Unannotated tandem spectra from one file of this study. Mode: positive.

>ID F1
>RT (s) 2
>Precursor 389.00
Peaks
  129.037: 77
  147.983: 8
  197.056: 30
  224.085: 4
  225.068: 16
  242.105: 82
  243.042: 4
  259.145: 5
  260.154: 4
  261.073: 100
  353.143: 4
  354.148: 3
  371.156: 42
  372.150: 42

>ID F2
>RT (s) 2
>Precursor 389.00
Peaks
  129.036: 78
  147.982: 9
  197.058: 30
  224.087: 4
  225.067: 16
  242.105: 82
  243.044: 4
  259.148: 5
  260.159: 4
  261.075: 100
  353.147: 4
  354.150: 3
  371.157: 42
  372.152: 42

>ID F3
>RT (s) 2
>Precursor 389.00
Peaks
  129.034: 77
  147.980: 9
  197.054: 30
  224.086: 4
  225.067: 16
  242.102: 82
  243.040: 4
  259.145: 5
  260.155: 4
  261.073: 100
  353.145: 4
  354.145: 3
  371.156: 42
  372.146: 42

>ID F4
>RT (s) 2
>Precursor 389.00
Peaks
  129.034: 78
  147.981: 9
  197.054: 31
  224.089: 4
  225.068: 16
  242.105: 82
  243.039: 4
  259.147: 5
  260.153: 4
  261.076: 100
  353.150: 4
  354.145: 3
  371.157: 42
  372.146: 42

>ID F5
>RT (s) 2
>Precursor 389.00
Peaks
  129.036: 77
  147.982: 9
  197.056: 31
  224.090: 4
  225.068: 16
  242.107: 82
  243.041: 4
  259.146: 5
  260.151: 4
  261.077: 100
  353.166: 4
  354.144: 3
  371.158: 42
  372.146: 42

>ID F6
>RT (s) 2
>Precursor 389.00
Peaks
  129.036: 77
  147.982: 9
  197.054: 31
  224.089: 4
  225.068: 16
  242.107: 82
  243.037: 4
  259.141: 5
  260.146: 4
  261.079: 100
  353.166: 4
  354.140: 3
  371.157: 42
  372.145: 42

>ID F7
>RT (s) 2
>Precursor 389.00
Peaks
  129.035: 77
  147.983: 9
  197.056: 31
  224.091: 4
  225.069: 16
  242.108: 82
  243.039: 4
  259.141: 5
  260.144: 4
  261.080: 100
  353.167: 4
  354.139: 3
  371.157: 42
  372.147: 42

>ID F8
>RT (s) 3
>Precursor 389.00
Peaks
  129.033: 77
  147.984: 9
  197.056: 31
  224.091: 4
  225.068: 16
  242.108: 82
  243.041: 4
  259.145: 5
  260.141: 4
  261.081: 100
  353.168: 4
  354.138: 3
  371.157: 42
  372.147: 42

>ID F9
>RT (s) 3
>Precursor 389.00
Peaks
  129.032: 78
  147.985: 9
  197.058: 31
  224.090: 4
  225.067: 16
  242.107: 83
  243.042: 4
  259.145: 5
  260.136: 4
  261.078: 100
  353.165: 4
  354.129: 3
  371.157: 42
  372.145: 42

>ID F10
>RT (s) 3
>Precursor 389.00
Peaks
  129.031: 78
  147.985: 9
  197.056: 31
  224.090: 4
  225.070: 16
  242.109: 83
  243.044: 4
  259.147: 5
  260.140: 4
  261.081: 100
  353.167: 4
  354.132: 3
  371.157: 42
  372.149: 43

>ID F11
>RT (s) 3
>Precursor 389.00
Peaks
  129.034: 78
  147.985: 9
  197.057: 31
  224.088: 4
  225.069: 16
  242.110: 82
  243.045: 4
  259.146: 5
  260.140: 4
  261.084: 100
  353.169: 4
  354.132: 3
  371.160: 42
  372.152: 43

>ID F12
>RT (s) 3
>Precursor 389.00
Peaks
  129.035: 78
  147.985: 9
  197.059: 31
  224.089: 4
  225.073: 16
  242.110: 82
  243.046: 4
  259.146: 5
  260.140: 4
  261.083: 100
  353.173: 4
  354.137: 3
  371.160: 43
  372.154: 42

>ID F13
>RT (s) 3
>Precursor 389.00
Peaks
  129.036: 78
  147.985: 9
  197.061: 31
  224.089: 4
  225.074: 17
  242.110: 82
  243.047: 4
  259.147: 5
  260.138: 4
  261.082: 100
  353.167: 4
  354.140: 3
  371.162: 43
  372.152: 43

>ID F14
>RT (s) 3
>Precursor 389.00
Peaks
  129.035: 78
  147.983: 9
  197.055: 31
  224.088: 4
  225.071: 16
  242.108: 82
  243.049: 4
  259.145: 5
  260.141: 5
  261.082: 100
  353.163: 4
  354.140: 3
  371.158: 43
  372.146: 42

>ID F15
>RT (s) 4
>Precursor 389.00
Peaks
  129.034: 77
  147.983: 9
  197.055: 31
  224.087: 4
  225.073: 16
  242.110: 82
  243.049: 4
  259.146: 5
  260.145: 4
  261.080: 100
  353.160: 4
  354.143: 3
  371.158: 43
  372.147: 42

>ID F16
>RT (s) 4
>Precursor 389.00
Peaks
  129.034: 77
  147.983: 9
  197.054: 31
  224.087: 4
  225.074: 16
  242.111: 82
  243.047: 4
  259.145: 5
  260.142: 4
  261.080: 100
  353.152: 4
  354.143: 3
  371.157: 43
  372.148: 42

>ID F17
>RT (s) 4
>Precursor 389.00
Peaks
  129.030: 77
  147.982: 9
  197.049: 31
  224.086: 4
  225.070: 16
  242.109: 82
  243.046: 4
  259.142: 5
  260.140: 4
  261.077: 100
  353.149: 4
  354.137: 3
  371.157: 43
  372.147: 42

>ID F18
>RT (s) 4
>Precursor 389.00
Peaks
  129.034: 78
  147.984: 9
  197.051: 31
  224.088: 4
  225.072: 16
  242.109: 82
  243.048: 4
  259.144: 5
  260.144: 4
  261.077: 100
  353.148: 4
  354.140: 3
  371.159: 43
  372.150: 42

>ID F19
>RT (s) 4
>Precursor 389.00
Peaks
  129.032: 77
  147.985: 9
  197.052: 31
  224.085: 4
  225.072: 16
  242.109: 82
  243.048: 4
  259.144: 5
  260.144: 4
  261.081: 100
  353.148: 4
  354.138: 3
  371.157: 43
  372.149: 42

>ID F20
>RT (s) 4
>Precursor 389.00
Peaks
  129.033: 77
  147.985: 9
  197.054: 31
  224.083: 4
  225.072: 16
  242.110: 82
  243.044: 4
  259.145: 5
  260.145: 4
  261.080: 100
  353.149: 4
  354.138: 3
  371.158: 43
  372.149: 42

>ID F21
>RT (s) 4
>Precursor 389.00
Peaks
  129.033: 77
  147.986: 9
  197.055: 31
  224.089: 4
  225.072: 16
  242.111: 82
  243.045: 4
  259.147: 5
  260.142: 4
  261.081: 100
  353.153: 5
  354.136: 3
  371.158: 43
  372.149: 42

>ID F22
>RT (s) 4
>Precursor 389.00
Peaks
  129.032: 77
  147.985: 9
  197.053: 30
  224.085: 4
  225.070: 16
  242.108: 82
  243.043: 4
  259.150: 5
  260.143: 4
  261.079: 100
  353.151: 4
  354.142: 3
  371.154: 42
  372.146: 42

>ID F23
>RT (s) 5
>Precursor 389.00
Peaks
  129.033: 78
  147.986: 9
  197.057: 30
  224.091: 4
  225.073: 16
  242.110: 81
  243.041: 4
  259.154: 5
  260.142: 4
  261.082: 100
  353.158: 4
  354.144: 3
  371.157: 42
  372.151: 42

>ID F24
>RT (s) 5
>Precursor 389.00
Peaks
  129.034: 78
  147.987: 9
  197.060: 31
  224.097: 4
  225.075: 16
  242.113: 81
  243.043: 4
  259.155: 5
  260.144: 4
  261.083: 100
  353.161: 4
  354.142: 3
  371.159: 42
  372.153: 42

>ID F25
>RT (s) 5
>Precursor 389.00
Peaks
  129.032: 78
  147.987: 9
  197.060: 31
  224.096: 4
  225.074: 16
  242.112: 81
  243.040: 4
  259.150: 5
  260.145: 4
  261.080: 100
  353.159: 4
  354.138: 3
  371.156: 42
  372.151: 43

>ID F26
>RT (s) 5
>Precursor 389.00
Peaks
  129.036: 78
  147.986: 9
  197.058: 31
  224.098: 4
  225.076: 16
  242.112: 81
  243.043: 4
  259.151: 5
  260.140: 4
  261.080: 100
  353.156: 4
  354.136: 3
  371.156: 42
  372.151: 42

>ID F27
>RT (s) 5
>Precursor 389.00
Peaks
  129.033: 78
  147.985: 9
  197.055: 31
  224.092: 4
  225.072: 16
  242.110: 81
  243.042: 4
  259.148: 5
  260.137: 4
  261.076: 100
  353.152: 4
  354.137: 3
  371.150: 43
  372.150: 42

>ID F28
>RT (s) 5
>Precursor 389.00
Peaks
  129.033: 78
  147.986: 9
  197.055: 31
  224.091: 4
  225.072: 16
  242.111: 81
  243.042: 4
  259.149: 5
  260.138: 4
  261.076: 100
  353.154: 4
  354.138: 3
  371.152: 42
  372.151: 42

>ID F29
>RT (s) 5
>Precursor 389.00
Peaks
  129.033: 77
  147.985: 9
  197.052: 31
  224.092: 4
  225.073: 16
  242.112: 81
  243.043: 4
  259.149: 5
  260.140: 4
  261.074: 100
  353.154: 4
  354.137: 3
  371.153: 42
  372.152: 42

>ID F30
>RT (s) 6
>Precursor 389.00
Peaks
  129.032: 77
  147.986: 9
  197.053: 31
  224.090: 4
  225.073: 16
  242.113: 82
  243.041: 4
  259.150: 5
  260.141: 4
  261.076: 100
  353.158: 4
  354.136: 3
  371.155: 43
  372.152: 42

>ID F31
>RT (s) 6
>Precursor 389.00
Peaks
  129.029: 78
  147.985: 9
  197.051: 31
  224.087: 4
  225.067: 16
  242.109: 82
  243.038: 4
  259.144: 5
  260.139: 4
  261.074: 100
  353.155: 4
  354.128: 3
  371.153: 43
  372.150: 42

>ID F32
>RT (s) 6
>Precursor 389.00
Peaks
  129.029: 78
  147.983: 9
  197.052: 31
  224.084: 4
  225.066: 16
  242.106: 82
  243.037: 4
  259.142: 5
  260.138: 4
  261.074: 100
  353.155: 4
  354.128: 3
  371.153: 43
  372.149: 42

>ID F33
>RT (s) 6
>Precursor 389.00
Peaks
  129.029: 78
  147.979: 9
  197.049: 31
  224.083: 4
  225.064: 17
  242.105: 82
  243.039: 4
  259.143: 5
  260.134: 4
  261.073: 100
  353.152: 4
  354.130: 3
  371.152: 43
  372.147: 42

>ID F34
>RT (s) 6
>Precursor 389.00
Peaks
  129.028: 78
  147.979: 9
  197.046: 31
  224.078: 4
  225.062: 17
  242.101: 82
  243.035: 4
  259.141: 5
  260.135: 4
  261.069: 100
  353.151: 4
  354.129: 3
  371.150: 43
  372.144: 42

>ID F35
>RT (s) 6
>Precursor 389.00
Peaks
  129.030: 78
  147.979: 9
  197.044: 31
  224.079: 4
  225.062: 17
  242.100: 81
  243.037: 4
  259.142: 5
  260.137: 4
  261.067: 100
  353.148: 4
  354.125: 3
  371.148: 43
  372.145: 42

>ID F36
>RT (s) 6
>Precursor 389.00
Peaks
  129.031: 78
  147.979: 9
  197.044: 31
  224.079: 4
  225.062: 16
  242.101: 81
  243.034: 4
  259.142: 5
  260.137: 4
  261.068: 100
  353.147: 4
  354.128: 3
  371.148: 43
  372.147: 43

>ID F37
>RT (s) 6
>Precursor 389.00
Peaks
  129.031: 78
  147.982: 9
  197.046: 31
  224.080: 4
  225.062: 16
  242.102: 81
  243.030: 4
  259.142: 5
  260.137: 4
  261.069: 100
  353.148: 4
  354.127: 4
  371.149: 43
  372.149: 43

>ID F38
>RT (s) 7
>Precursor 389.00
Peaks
  129.033: 78
  147.984: 9
  197.050: 31
  224.084: 4
  225.066: 17
  242.104: 81
  243.034: 4
  259.145: 5
  260.139: 4
  261.073: 100
  353.147: 4
  354.134: 4
  371.152: 43
  372.150: 43

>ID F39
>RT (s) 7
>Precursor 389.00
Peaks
  129.030: 78
  147.981: 9
  197.047: 31
  224.082: 4
  225.064: 16
  242.101: 81
  243.031: 4
  259.148: 5
  260.138: 4
  261.071: 100
  353.146: 4
  354.131: 4
  371.150: 43
  372.150: 43

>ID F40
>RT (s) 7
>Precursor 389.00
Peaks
  129.032: 78
  147.979: 9
  197.048: 31
  224.080: 4
  225.064: 16
  242.101: 81
  243.033: 4
  259.148: 5
  260.142: 4
  261.072: 100
  353.145: 4
  354.135: 4
  371.151: 43
  372.151: 43

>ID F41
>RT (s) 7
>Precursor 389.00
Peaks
  129.031: 78
  147.977: 9
  197.047: 31
  224.078: 4
  225.062: 16
  242.098: 81
  243.027: 4
  259.145: 5
  260.143: 4
  261.072: 100
  353.141: 4
  354.134: 4
  371.147: 43
  372.150: 43

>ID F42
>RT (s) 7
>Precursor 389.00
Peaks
  129.034: 77
  147.978: 9
  197.051: 31
  224.083: 4
  225.065: 16
  242.103: 81
  243.027: 4
  259.148: 5
  260.147: 4
  261.074: 100
  353.145: 4
  354.137: 3
  371.150: 43
  372.153: 43

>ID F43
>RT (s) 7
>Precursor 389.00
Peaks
  129.034: 77
  147.981: 9
  197.053: 31
  224.088: 4
  225.067: 16
  242.104: 81
  243.027: 4
  259.152: 5
  260.148: 4
  261.075: 100
  353.146: 4
  354.136: 4
  371.152: 43
  372.154: 43

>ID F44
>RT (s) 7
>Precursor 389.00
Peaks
  129.032: 78
  147.983: 9
  197.055: 32
  224.087: 4
  225.065: 16
  242.103: 80
  243.027: 4
  259.153: 5
  260.147: 4
  261.076: 100
  353.146: 4
  354.136: 4
  371.153: 43
  372.154: 43

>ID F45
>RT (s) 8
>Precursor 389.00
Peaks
  129.032: 77
  147.982: 9
  197.054: 32
  224.088: 4
  225.065: 16
  242.101: 81
  243.028: 4
  259.152: 5
  260.147: 4
  261.075: 100
  353.143: 4
  354.134: 3
  371.151: 43
  372.152: 43

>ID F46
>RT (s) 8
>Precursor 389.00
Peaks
  129.036: 77
  147.987: 9
  197.059: 32
  224.091: 4
  225.069: 16
  242.106: 81
  243.032: 4
  259.155: 5
  260.149: 4
  261.078: 100
  353.153: 4
  354.136: 3
  371.155: 43
  372.157: 43

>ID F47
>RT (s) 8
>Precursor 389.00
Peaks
  129.032: 77
  147.988: 9
  197.058: 31
  224.090: 4
  225.073: 16
  242.106: 81
  243.035: 4
  259.156: 5
  260.148: 4
  261.079: 100
  353.154: 4
  354.138: 3
  371.157: 43
  372.155: 42

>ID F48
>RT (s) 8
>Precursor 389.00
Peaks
  129.037: 78
  147.992: 9
  197.062: 31
  224.090: 4
  225.077: 16
  242.109: 81
  243.037: 4
  259.160: 5
  260.146: 4
  261.081: 100
  353.159: 4
  354.140: 3
  371.160: 43
  372.161: 43

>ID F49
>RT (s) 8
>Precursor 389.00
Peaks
  129.040: 78
  147.993: 9
  197.060: 31
  224.089: 4
  225.075: 16
  242.110: 80
  243.034: 4
  259.162: 5
  260.146: 4
  261.082: 100
  353.158: 4
  354.139: 4
  371.161: 43
  372.160: 43

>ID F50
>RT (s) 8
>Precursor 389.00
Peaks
  129.042: 77
  147.994: 9
  197.065: 31
  224.093: 4
  225.075: 16
  242.112: 80
  243.036: 4
  259.163: 5
  260.147: 4
  261.086: 100
  353.161: 4
  354.140: 3
  371.162: 43
  372.163: 43

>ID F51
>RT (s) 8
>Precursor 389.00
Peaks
  129.043: 77
  147.995: 9
  197.067: 31
  224.096: 4
  225.079: 16
  242.116: 81
  243.058: 4
  259.162: 5
  260.148: 4
  261.088: 100
  353.164: 4
  354.140: 3
  371.165: 43
  372.167: 43

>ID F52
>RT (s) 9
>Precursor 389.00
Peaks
  129.044: 78
  147.995: 9
  197.067: 31
  224.100: 4
  225.078: 16
  242.117: 81
  243.057: 4
  259.167: 5
  260.149: 4
  261.087: 100
  353.160: 4
  354.141: 3
  371.167: 43
  372.167: 43

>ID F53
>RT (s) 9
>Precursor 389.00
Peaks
  129.046: 78
  147.998: 9
  197.069: 31
  224.099: 4
  225.078: 16
  242.119: 81
  243.053: 4
  259.167: 5
  260.151: 4
  261.087: 100
  353.157: 4
  354.141: 3
  371.168: 43
  372.168: 43

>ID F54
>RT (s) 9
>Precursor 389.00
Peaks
  129.045: 78
  147.999: 9
  197.067: 31
  224.101: 4
  225.077: 16
  242.117: 82
  243.051: 4
  259.164: 5
  260.149: 4
  261.086: 100
  353.155: 4
  354.141: 3
  371.167: 43
  372.165: 43

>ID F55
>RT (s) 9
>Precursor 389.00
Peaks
  129.043: 78
  147.997: 9
  197.069: 31
  224.100: 4
  225.079: 16
  242.119: 81
  243.049: 4
  259.166: 5
  260.149: 4
  261.087: 100
  353.155: 4
  354.140: 4
  371.167: 43
  372.167: 43

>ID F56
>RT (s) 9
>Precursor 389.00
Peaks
  129.044: 78
  147.995: 9
  197.067: 31
  224.101: 4
  225.077: 16
  242.119: 81
  243.060: 4
  259.170: 5
  260.152: 4
  261.087: 100
  353.157: 4
  354.143: 4
  371.167: 43
  372.164: 43

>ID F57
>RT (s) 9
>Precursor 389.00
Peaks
  129.045: 77
  147.997: 9
  197.069: 31
  224.102: 4
  225.080: 16
  242.119: 81
  243.054: 4
  259.172: 5
  260.158: 4
  261.090: 100
  353.158: 4
  354.144: 3
  371.172: 43
  372.170: 42

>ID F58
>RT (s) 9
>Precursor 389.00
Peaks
  129.041: 77
  147.991: 9
  197.065: 31
  224.098: 4
  225.079: 16
  242.114: 81
  243.052: 4
  259.168: 5
  260.157: 4
  261.085: 100
  353.154: 4
  354.139: 3
  371.163: 43
  372.159: 42

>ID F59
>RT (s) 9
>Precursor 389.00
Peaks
  129.040: 78
  147.992: 9
  197.061: 31
  224.094: 4
  225.073: 16
  242.112: 81
  243.033: 4
  259.168: 5
  260.156: 4
  261.083: 100
  353.154: 4
  354.138: 3
  371.160: 43
  372.157: 42

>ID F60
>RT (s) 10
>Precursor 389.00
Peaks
  129.035: 78
  147.988: 9
  197.058: 31
  224.094: 4
  225.067: 16
  242.108: 82
  243.028: 4
  259.153: 5
  260.155: 4
  261.079: 100
  353.152: 4
  354.131: 4
  371.156: 43
  372.151: 42

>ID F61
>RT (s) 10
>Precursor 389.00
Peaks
  129.039: 78
  147.990: 9
  197.059: 32
  224.098: 4
  225.068: 16
  242.110: 82
  243.030: 4
  259.153: 5
  260.155: 4
  261.079: 100
  353.156: 4
  354.137: 4
  371.158: 43
  372.153: 43

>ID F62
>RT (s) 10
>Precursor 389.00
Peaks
  129.038: 78
  147.988: 9
  197.058: 31
  224.100: 4
  225.069: 16
  242.111: 82
  243.032: 4
  259.151: 5
  260.155: 4
  261.081: 100
  353.155: 4
  354.143: 4
  371.158: 43
  372.155: 43

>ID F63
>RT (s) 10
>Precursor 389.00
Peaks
  129.034: 78
  147.988: 9
  197.056: 31
  224.098: 4
  225.067: 16
  242.110: 83
  243.032: 4
  259.151: 5
  260.151: 4
  261.080: 100
  353.157: 4
  354.138: 4
  371.159: 43
  372.152: 43

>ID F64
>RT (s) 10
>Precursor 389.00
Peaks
  129.032: 79
  147.985: 9
  197.054: 31
  224.091: 4
  225.065: 17
  242.108: 83
  243.030: 4
  259.149: 5
  260.149: 4
  261.077: 100
  353.152: 4
  354.137: 3
  371.156: 43
  372.149: 43

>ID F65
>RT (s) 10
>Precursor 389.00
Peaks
  129.028: 79
  147.984: 9
  197.054: 31
  224.093: 4
  225.066: 17
  242.104: 83
  243.031: 4
  259.146: 5
  260.140: 4
  261.076: 100
  353.152: 4
  354.138: 3
  371.151: 43
  372.145: 43

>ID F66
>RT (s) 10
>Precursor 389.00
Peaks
  129.027: 79
  147.981: 9
  197.052: 30
  224.092: 4
  225.062: 17
  242.102: 82
  243.028: 4
  259.147: 5
  260.143: 4
  261.070: 100
  353.151: 4
  354.133: 3
  371.147: 43
  372.141: 43

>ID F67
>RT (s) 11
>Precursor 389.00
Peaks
  129.027: 78
  147.980: 9
  197.051: 30
  224.092: 4
  225.063: 17
  242.100: 82
  243.027: 4
  259.146: 5
  260.144: 4
  261.072: 100
  353.150: 4
  354.134: 3
  371.147: 43
  372.141: 43

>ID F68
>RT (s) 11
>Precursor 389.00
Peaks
  129.029: 78
  147.980: 9
  197.053: 31
  224.091: 4
  225.063: 17
  242.100: 82
  243.031: 4
  259.145: 5
  260.143: 4
  261.073: 100
  353.150: 4
  354.135: 3
  371.150: 43
  372.143: 43

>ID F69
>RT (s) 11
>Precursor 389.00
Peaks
  129.027: 79
  147.977: 9
  197.049: 31
  224.089: 4
  225.062: 17
  242.101: 82
  243.029: 4
  259.145: 5
  260.143: 4
  261.069: 100
  353.146: 4
  354.136: 3
  371.148: 43
  372.140: 42

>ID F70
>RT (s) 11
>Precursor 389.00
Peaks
  129.027: 78
  147.974: 9
  197.052: 31
  224.091: 4
  225.065: 17
  242.101: 82
  243.028: 4
  259.143: 5
  260.141: 4
  261.071: 100
  353.146: 4
  354.137: 3
  371.148: 43
  372.144: 43

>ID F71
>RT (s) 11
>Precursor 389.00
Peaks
  129.030: 79
  147.974: 9
  197.051: 31
  224.087: 4
  225.065: 17
  242.099: 82
  243.029: 4
  259.144: 5
  260.141: 4
  261.069: 100
  353.142: 4
  354.136: 3
  371.147: 43
  372.142: 43

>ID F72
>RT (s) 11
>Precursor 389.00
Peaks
  129.031: 79
  147.976: 9
  197.050: 31
  224.089: 4
  225.065: 17
  242.100: 82
  243.033: 4
  259.144: 5
  260.146: 4
  261.072: 100
  353.142: 4
  354.134: 3
  371.148: 43
  372.145: 43

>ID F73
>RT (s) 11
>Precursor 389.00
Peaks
  129.031: 79
  147.977: 9
  197.051: 31
  224.088: 4
  225.067: 17
  242.100: 82
  243.031: 4
  259.144: 5
  260.145: 4
  261.072: 100
  353.146: 5
  354.128: 3
  371.147: 43
  372.145: 43

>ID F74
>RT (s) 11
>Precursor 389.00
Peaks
  129.032: 79
  147.977: 9
  197.050: 31
  224.087: 4
  225.066: 17
  242.102: 83
  243.033: 4
  259.147: 5
  260.144: 4
  261.074: 100
  353.144: 5
  354.129: 3
  371.148: 43
  372.146: 43

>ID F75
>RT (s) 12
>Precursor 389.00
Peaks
  129.033: 79
  147.977: 9
  197.052: 31
  224.088: 4
  225.066: 17
  242.105: 83
  243.031: 4
  259.148: 5
  260.148: 4
  261.075: 100
  353.143: 5
  354.128: 3
  371.150: 43
  372.148: 43

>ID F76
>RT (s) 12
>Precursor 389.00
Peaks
  129.031: 79
  147.977: 9
  197.047: 31
  224.086: 4
  225.064: 17
  242.103: 83
  243.029: 4
  259.148: 5
  260.147: 4
  261.075: 100
  353.141: 5
  354.133: 3
  371.152: 43
  372.147: 43

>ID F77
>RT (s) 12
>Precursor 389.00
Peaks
  129.029: 79
  147.976: 9
  197.045: 31
  224.084: 4
  225.062: 17
  242.102: 83
  243.025: 4
  259.146: 5
  260.142: 4
  261.073: 100
  353.135: 4
  354.131: 3
  371.150: 43
  372.145: 43

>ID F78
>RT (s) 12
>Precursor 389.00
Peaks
  129.034: 79
  147.980: 9
  197.049: 31
  224.090: 4
  225.067: 17
  242.110: 83
  243.047: 4
  259.147: 5
  260.145: 4
  261.076: 100
  353.137: 4
  354.136: 3
  371.152: 43
  372.149: 43

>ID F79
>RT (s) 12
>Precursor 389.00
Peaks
  129.031: 79
  147.979: 9
  197.047: 31
  224.089: 4
  225.067: 17
  242.106: 82
  243.019: 4
  259.146: 5
  260.144: 4
  261.074: 100
  353.143: 4
  354.138: 3
  371.151: 43
  372.148: 43

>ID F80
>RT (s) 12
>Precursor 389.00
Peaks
  129.032: 79
  147.978: 9
  197.050: 31
  224.090: 4
  225.064: 17
  242.108: 83
  243.039: 4
  259.142: 5
  260.141: 4
  261.074: 100
  353.143: 4
  354.135: 3
  371.152: 43
  372.148: 43

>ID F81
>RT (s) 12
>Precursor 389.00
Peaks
  129.033: 78
  147.981: 9
  197.049: 31
  224.088: 4
  225.066: 17
  242.105: 82
  243.026: 4
  259.146: 5
  260.138: 4
  261.076: 100
  353.136: 4
  354.137: 3
  371.153: 42
  372.148: 43

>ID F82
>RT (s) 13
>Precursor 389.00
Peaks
  129.033: 78
  147.980: 9
  197.047: 30
  224.089: 4
  225.065: 17
  242.103: 82
  243.027: 4
  259.146: 5
  260.138: 4
  261.076: 100
  353.137: 4
  354.140: 3
  371.152: 42
  372.147: 42

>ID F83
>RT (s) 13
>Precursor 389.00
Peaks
  129.032: 78
  147.981: 9
  197.051: 30
  224.091: 4
  225.065: 17
  242.103: 82
  243.027: 4
  259.148: 5
  260.139: 4
  261.078: 100
  353.139: 4
  354.141: 3
  371.154: 42
  372.148: 42

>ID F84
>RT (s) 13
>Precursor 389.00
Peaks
  129.031: 78
  147.981: 9
  197.051: 31
  224.090: 4
  225.066: 17
  242.104: 82
  243.029: 4
  259.148: 5
  260.137: 4
  261.079: 100
  353.140: 4
  354.138: 3
  371.156: 42
  372.148: 43

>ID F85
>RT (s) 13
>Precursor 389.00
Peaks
  129.033: 78
  147.980: 9
  197.052: 30
  224.086: 4
  225.065: 17
  242.103: 82
  243.028: 4
  259.151: 5
  260.140: 4
  261.079: 100
  353.140: 4
  354.141: 3
  371.156: 42
  372.148: 43

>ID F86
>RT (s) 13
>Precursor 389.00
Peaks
  129.030: 78
  147.976: 9
  197.050: 30
  224.084: 4
  225.065: 17
  242.101: 83
  243.027: 4
  259.147: 5
  260.141: 4
  261.075: 100
  353.139: 4
  354.136: 3
  371.152: 43
  372.145: 43

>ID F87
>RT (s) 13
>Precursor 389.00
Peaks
  129.032: 79
  147.975: 9
  197.050: 31
  224.083: 4
  225.065: 17
  242.100: 83
  243.024: 4
  259.147: 5
  260.140: 4
  261.074: 100
  353.138: 4
  354.139: 3
  371.151: 43
  372.143: 43

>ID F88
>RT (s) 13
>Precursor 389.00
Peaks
  129.031: 78
  147.971: 9
  197.049: 30
  224.081: 4
  225.064: 17
  242.099: 83
  243.024: 4
  259.146: 5
  260.141: 4
  261.074: 100
  353.144: 4
  354.140: 3
  371.148: 43
  372.142: 43

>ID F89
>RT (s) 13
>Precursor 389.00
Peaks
  129.032: 78
  147.971: 9
  197.051: 31
  224.088: 4
  225.067: 17
  242.101: 83
  243.026: 4
  259.145: 5
  260.144: 4
  261.076: 100
  353.148: 4
  354.144: 3
  371.151: 43
  372.146: 43

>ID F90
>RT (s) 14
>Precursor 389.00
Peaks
  129.031: 79
  147.968: 9
  197.048: 31
  224.085: 4
  225.067: 17
  242.097: 83
  243.026: 4
  259.141: 5
  260.143: 4
  261.074: 100
  353.137: 4
  354.139: 3
  371.150: 43
  372.143: 43

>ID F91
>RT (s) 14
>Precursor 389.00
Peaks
  129.034: 79
  147.970: 9
  197.050: 31
  224.088: 4
  225.070: 17
  242.100: 82
  243.030: 4
  259.142: 5
  260.145: 4
  261.076: 100
  353.148: 4
  354.140: 3
  371.151: 43
  372.145: 43

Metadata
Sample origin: Xenorhabdus nematophila
Acquired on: LTQ Velos
Method: LTQ Velos LC-MS/MS
Project: desferrioxamine Xenorhabdus
Keywords: Xenorhabdus, Siderorophore, Desferrioxamine
MassIVE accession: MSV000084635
